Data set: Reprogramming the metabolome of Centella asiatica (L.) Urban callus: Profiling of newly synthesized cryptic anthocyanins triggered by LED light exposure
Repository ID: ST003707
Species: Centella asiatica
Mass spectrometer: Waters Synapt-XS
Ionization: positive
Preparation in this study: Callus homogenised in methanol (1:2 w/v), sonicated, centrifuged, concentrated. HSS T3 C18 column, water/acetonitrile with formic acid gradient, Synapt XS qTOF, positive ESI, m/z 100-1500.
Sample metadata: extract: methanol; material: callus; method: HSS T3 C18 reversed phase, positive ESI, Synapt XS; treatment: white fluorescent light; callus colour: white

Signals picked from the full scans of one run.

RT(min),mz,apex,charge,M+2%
9.80,718.310,9.7e2,1,28
9.81,531.191,7.4e3,1,6
9.85,619.244,9.3e2,1,12
9.87,195.080,7.5e3,1,-
9.87,249.132,4.0e3,1,-
9.87,163.052,2.6e3,1,-
9.87,599.187,2.0e3,-,-
9.87,423.127,1.9e3,1,8
9.87,437.141,1.5e3,-,-
9.87,181.064,1.4e3,-,-
9.87,398.202,9.9e2,1,-
9.87,617.200,8.1e3,1,8
9.87,437.144,1.2e3,-,-
9.87,441.137,1.0e3,-,-
9.88,1233.393,7.4e3,1,26
9.88,177.068,7.0e3,1,-
9.88,634.227,2.1e3,1,13
9.88,639.183,9.8e2,1,11
9.89,639.183,9.8e2,1,11
9.92,548.161,1.2e3,2,-
9.96,527.215,9.3e2,1,11
9.98,357.125,1.2e3,-,-
10.01,405.114,1.1e4,-,-
10.01,163.052,9.6e2,-,-
10.02,585.171,2.4e3,1,7
10.02,602.198,1.5e3,1,10
10.02,406.117,1.8e3,-,-
10.09,545.209,1.1e3,-,-
10.11,279.117,9.7e2,-,-
10.12,460.219,3.9e3,1,5
10.12,465.174,7.8e3,1,5
10.13,430.205,1.3e4,1,-
10.13,395.167,1.4e3,1,-
10.13,497.155,1.0e3,1,9
10.14,435.161,1.3e4,1,-
10.14,377.153,2.0e3,1,6
10.19,446.310,1.4e3,-,-
10.24,387.139,3.0e3,1,5
10.30,437.143,8.5e3,1,-
10.30,613.204,2.4e3,1,10
10.30,177.069,1.5e3,-,-
10.30,653.198,9.6e2,1,-
10.30,419.203,1.5e3,1,-
10.31,631.217,4.0e3,1,8
10.34,527.197,4.8e3,1,7
10.34,545.208,4.9e3,1,6
10.34,541.266,1.1e3,-,-
10.35,541.273,1.2e3,1,-
10.35,587.225,1.0e3,1,10
10.41,468.294,1.3e3,1,-
10.41,446.309,2.6e3,1,6
10.43,460.290,1.2e3,1,-
10.44,485.240,1.4e3,1,-
10.44,480.283,1.3e3,1,40
10.48,325.253,1.8e3,1,-
10.52,177.069,2.9e3,1,5
10.52,195.081,1.8e3,-,-
10.52,631.217,1.6e3,-,-
10.52,648.244,1.1e3,-,-
10.58,388.216,1.1e3,1,-
10.67,865.400,1.8e3,1,13
10.70,249.132,1.3e3,-,-
10.70,419.203,2.2e3,1,4
10.71,835.385,2.0e3,1,-
10.75,615.311,1.4e3,-,-
10.76,610.356,1.0e3,-,-
10.78,667.419,9.0e2,-,-
11.04,219.193,1.0e3,-,-
11.37,526.299,3.4e3,1,9
11.41,247.187,1.0e3,-,-
11.42,244.211,1.6e3,1,-
11.42,226.199,1.4e3,-,-
11.46,425.212,1.4e4,1,3
11.46,441.187,1.2e3,-,-
11.46,420.256,9.9e3,1,4
11.53,469.274,1.0e3,1,11
11.65,247.188,9.6e2,-,-
12.31,228.214,1.2e3,1,-
12.42,242.303,9.5e3,1,2
12.44,199.196,9.0e2,-,-
12.44,158.167,8.5e3,1,-
12.46,279.115,1.8e3,1,-
12.47,343.322,2.9e3,1,-
12.65,316.309,2.6e3,1,-
12.65,225.214,1.1e3,1,-
13.25,304.323,8.3e3,1,3
13.36,376.288,2.0e3,1,-
13.36,398.273,1.6e3,-,-
13.36,393.317,9.1e2,-,-
13.49,371.355,1.2e3,1,-
13.58,699.412,1.0e3,1,11
13.80,402.388,1.3e3,1,-
13.86,332.356,3.5e3,1,-
13.97,354.297,1.4e3,-,-
14.03,398.319,2.2e3,-,-
14.03,376.334,1.2e3,1,-
14.05,420.364,1.1e3,1,-
14.06,701.427,3.7e3,1,9
14.06,355.311,1.2e3,1,-
14.06,442.348,2.0e3,1,6
14.08,464.394,1.0e3,1,-
14.12,478.329,9.5e2,-,-
14.13,326.403,3.3e3,1,-
14.23,200.216,2.2e3,1,-
14.23,701.427,1.8e3,1,11
14.23,241.246,1.1e3,1,-
14.26,520.381,3.8e3,1,7
14.43,520.381,3.4e3,1,6
14.48,398.254,1.2e3,1,-
14.66,204.154,1.6e3,1,-
14.77,539.360,1.0e3,1,9
14.80,496.378,1.3e3,1,-
15.02,426.352,1.1e3,1,-
15.03,421.265,2.6e3,1,4
15.03,399.282,1.8e3,-,-
15.10,611.905,1.0e3,2,-
15.11,589.890,1.1e3,2,-
15.11,567.876,1.3e3,2,-
15.12,545.860,1.6e3,2,-
15.13,556.320,1.2e3,-,-
15.13,523.845,1.2e3,2,-
15.18,279.180,4.9e4,1,2
15.18,205.101,3.5e3,1,-
15.18,149.034,2.2e3,1,-
15.18,342.195,2.6e3,1,-
15.19,301.162,4.0e3,1,-
15.19,342.195,2.6e3,1,-
15.28,359.268,1.0e3,-,-
15.47,247.186,5.2e3,-,-
15.51,324.315,1.3e3,1,-
15.53,375.279,1.0e3,1,-
15.55,419.309,1.1e3,1,-
15.67,270.299,1.8e3,1,-
15.69,359.268,1.3e3,1,-
15.73,385.322,1.1e3,-,-
15.74,429.352,1.7e3,1,-
15.74,473.381,1.2e3,-,-
15.76,512.455,1.4e3,-,-
15.77,556.485,9.2e2,-,-
15.77,424.395,9.8e2,1,-
15.78,468.425,1.4e3,1,12
15.83,996.681,9.8e2,1,22
15.83,275.278,9.4e2,-,-
15.84,952.655,1.3e3,-,-
15.85,908.622,1.3e3,1,-
15.85,319.309,1.0e3,1,-
15.85,363.337,9.2e2,-,-
15.87,864.594,1.4e3,1,20
15.88,820.565,1.1e3,1,-
15.91,251.064,2.2e3,1,-
15.92,292.096,1.7e3,1,-
15.94,166.111,1.1e3,-,-
16.00,279.114,3.1e3,-,-
16.07,256.281,2.7e3,1,-
16.07,297.314,1.8e3,1,-
16.07,526.472,1.1e3,1,-
16.07,482.443,1.0e3,1,-
16.08,438.409,9.1e2,-,-
17.98,359.266,9.8e2,-,-
17.98,184.999,2.9e3,-,-
17.98,226.030,2.6e3,-,-
17.98,359.269,9.5e2,-,-
17.99,247.186,3.9e5,1,1
17.99,165.127,1.8e4,-,-
17.99,226.968,4.9e3,-,-
17.99,289.201,4.0e3,1,-
17.99,230.157,3.9e3,-,-
17.99,350.141,2.7e3,-,-
17.99,206.156,2.7e3,-,-
17.99,183.138,2.4e3,-,-
17.99,166.126,1.2e3,-,-
17.99,330.230,1.1e3,-,-
17.99,362.953,1.1e3,-,-
17.99,271.187,1.1e3,-,-
17.99,148.097,1.0e3,-,-
17.99,365.134,9.0e2,-,-
17.99,370.274,6.2e3,1,-
17.99,288.214,4.7e3,-,-
17.99,432.201,2.8e3,-,-
17.99,265.197,2.6e3,1,-
17.99,207.142,1.5e3,-,-
17.99,166.111,1.2e3,-,-
17.99,276.213,1.0e3,-,-
17.99,312.216,9.3e2,-,-
17.99,224.168,8.6e3,-,-
18.01,167.025,2.6e3,-,-
18.01,184.998,2.2e3,-,-
18.01,208.056,1.7e3,-,-
18.01,151.047,1.2e3,-,-
18.01,186.995,9.8e2,-,-
18.01,182.002,9.4e2,-,-
18.01,226.030,2.4e3,1,44
18.01,182.999,1.1e3,-,-
18.13,279.114,1.9e3,-,-
